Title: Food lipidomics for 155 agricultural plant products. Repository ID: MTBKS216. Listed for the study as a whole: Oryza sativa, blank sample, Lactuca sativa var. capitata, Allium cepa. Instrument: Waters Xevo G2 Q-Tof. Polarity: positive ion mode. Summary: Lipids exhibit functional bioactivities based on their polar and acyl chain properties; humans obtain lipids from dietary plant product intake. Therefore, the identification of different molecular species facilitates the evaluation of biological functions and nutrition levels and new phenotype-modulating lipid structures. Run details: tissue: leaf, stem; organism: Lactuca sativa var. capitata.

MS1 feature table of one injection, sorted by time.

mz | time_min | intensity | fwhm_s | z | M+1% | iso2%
996.894 | 9.35 | 4.0e2 | 2 | - | - | -
995.863 | 9.35 | 3.8e2 | 2 | - | - | -
756.549 | 9.35 | 3.0e2 | 2 | - | - | -
690.491 | 9.36 | 3.4e2 | 3 | - | - | -
432.349 | 9.36 | 4.0e2 | 2 | - | - | -
737.713 | 9.36 | 3.5e2 | 2 | - | - | -
782.562 | 9.36 | 3.1e2 | 3 | - | - | -
758.536 | 9.36 | 2.9e2 | 2 | - | - | -
945.868 | 9.37 | 3.3e2 | 2 | - | - | -
392.296 | 9.37 | 3.0e2 | 2 | - | - | -
693.637 | 9.37 | 2.7e2 | 2 | - | - | -
1021.888 | 9.37 | 2.6e2 | 3 | - | - | -
190.958 | 9.37 | 6.5e2 | 2 | - | - | -
819.778 | 9.37 | 6.3e2 | 3 | - | - | -
183.149 | 9.37 | 4.8e2 | 2 | - | - | -
983.893 | 9.37 | 4.8e2 | 2 | - | - | -
943.875 | 9.37 | 4.7e2 | 3 | - | - | -
699.620 | 9.37 | 3.7e2 | 4 | - | - | -
916.833 | 9.37 | 3.0e2 | 3 | - | - | -
151.121 | 9.37 | 2.8e2 | 2 | - | - | -
1330.264 | 9.37 | 2.7e2 | 3 | - | - | -
715.580 | 9.37 | 2.7e2 | 7 | - | - | -
1009.880 | 9.37 | 2.7e2 | 2 | - | - | -
427.381 | 9.38 | 2.5e2 | 2 | - | - | -
930.838 | 9.38 | 9.5e2 | 2 | - | - | -
1360.274 | 9.38 | 8.5e2 | 4 | - | - | -
1371.283 | 9.38 | 7.0e2 | 5 | 1 | 88 | 88
1364.211 | 9.38 | 3.1e2 | 2 | - | - | -
129.099 | 9.38 | 2.5e2 | 2 | - | - | -
782.578 | 9.38 | 2.3e2 | 2 | - | - | -
757.554 | 9.38 | 2.3e2 | 2 | - | - | -
818.773 | 9.39 | 7.1e2 | 5 | - | - | -
697.673 | 9.39 | 3.8e2 | 2 | - | - | -
973.887 | 9.39 | 3.7e2 | 2 | - | - | -
1006.880 | 9.39 | 3.3e2 | 1 | - | - | -
942.837 | 9.39 | 9.4e2 | 2 | - | - | -
737.697 | 9.39 | 5.7e2 | 3 | - | - | -
783.523 | 9.39 | 4.8e2 | 5 | - | - | -
830.750 | 9.39 | 4.7e2 | 2 | - | - | -
279.157 | 9.39 | 4.0e2 | 2 | - | - | -
971.881 | 9.39 | 3.0e2 | 6 | - | - | -
819.764 | 9.40 | 5.6e2 | 3 | - | - | -
722.690 | 9.40 | 4.4e2 | 3 | - | - | -
945.880 | 9.40 | 3.8e2 | 2 | 1 | 70 | -
931.843 | 9.41 | 7.6e2 | 2 | 1 | 41 | -
818.788 | 9.41 | 6.3e2 | 2 | - | - | -
708.670 | 9.41 | 5.0e2 | 4 | - | - | -
274.280 | 9.41 | 3.3e2 | 1 | - | - | -
994.883 | 9.41 | 2.8e2 | 3 | - | - | -
427.383 | 9.41 | 2.6e2 | 2 | - | - | -
785.530 | 9.41 | 2.4e2 | 3 | - | - | -
968.832 | 9.41 | 2.4e2 | 2 | - | - | -
690.505 | 9.42 | 5.7e2 | 2 | - | - | -
724.691 | 9.42 | 5.4e2 | 1 | - | - | -
942.860 | 9.42 | 3.6e2 | 1 | - | - | -
207.161 | 9.42 | 3.0e2 | 2 | - | - | -
708.643 | 9.42 | 2.9e2 | 5 | - | - | -
758.575 | 9.42 | 2.6e2 | 3 | - | - | -
1359.276 | 9.42 | 1.1e3 | 5 | - | - | -
932.863 | 9.42 | 5.9e2 | 3 | - | - | -
714.500 | 9.42 | 4.9e2 | 2 | - | - | -
129.102 | 9.42 | 4.0e2 | 1 | - | - | -
169.089 | 9.42 | 3.3e2 | 1 | - | - | -
139.117 | 9.42 | 2.9e2 | 2 | - | - | -
392.285 | 9.43 | 4.2e2 | 3 | - | - | -
871.589 | 9.43 | 2.5e2 | 7 | - | - | -
981.867 | 9.43 | 8.1e2 | 2 | - | - | -
682.646 | 9.43 | 5.6e2 | 2 | - | - | -
1006.906 | 9.43 | 6.6e2 | 3 | - | - | -
723.678 | 9.43 | 4.5e2 | 5 | - | - | -
1009.907 | 9.43 | 2.6e2 | 2 | - | - | -
906.845 | 9.44 | 5.3e2 | 2 | - | - | -
737.711 | 9.44 | 4.3e2 | 3 | - | - | -
683.642 | 9.44 | 4.1e2 | 1 | - | - | -
969.888 | 9.44 | 3.8e2 | 2 | - | - | -
704.728 | 9.44 | 3.7e2 | 1 | - | - | -
716.503 | 9.44 | 2.6e2 | 2 | - | - | -
715.531 | 9.44 | 2.6e2 | 3 | - | - | -
183.145 | 9.44 | 2.3e2 | 5 | - | - | -
931.844 | 9.44 | 8.9e2 | 2 | 1 | 27 | -
190.959 | 9.45 | 8.6e2 | 5 | - | - | -
647.652 | 9.45 | 5.7e2 | 2 | - | - | -
995.903 | 9.45 | 2.6e2 | 2 | - | - | -
710.684 | 9.45 | 2.4e2 | 2 | - | - | -
149.936 | 9.45 | 6.0e2 | 3 | - | - | -
829.715 | 9.45 | 5.0e2 | 1 | - | - | -
190.955 | 9.46 | 8.4e2 | 5 | - | - | -
704.711 | 9.46 | 4.0e2 | 2 | - | - | -
399.388 | 9.46 | 3.8e2 | 2 | - | - | -
932.884 | 9.46 | 3.7e2 | 2 | - | - | -
1328.284 | 9.46 | 3.4e2 | 2 | - | - | -
170.129 | 9.46 | 9.7e2 | 11 | 1 | 16 | -
703.714 | 9.46 | 5.2e2 | 3 | - | - | -
819.799 | 9.46 | 4.1e2 | 2 | - | - | -
1371.261 | 9.46 | 2.4e2 | 2 | - | - | -
1006.893 | 9.47 | 1.1e3 | 3 | - | - | -
703.699 | 9.47 | 5.2e2 | 2 | - | - | -
736.670 | 9.47 | 4.3e2 | 1 | - | - | -
155.115 | 9.47 | 4.0e2 | 2 | - | - | -
981.880 | 9.47 | 1.0e3 | 4 | - | - | -
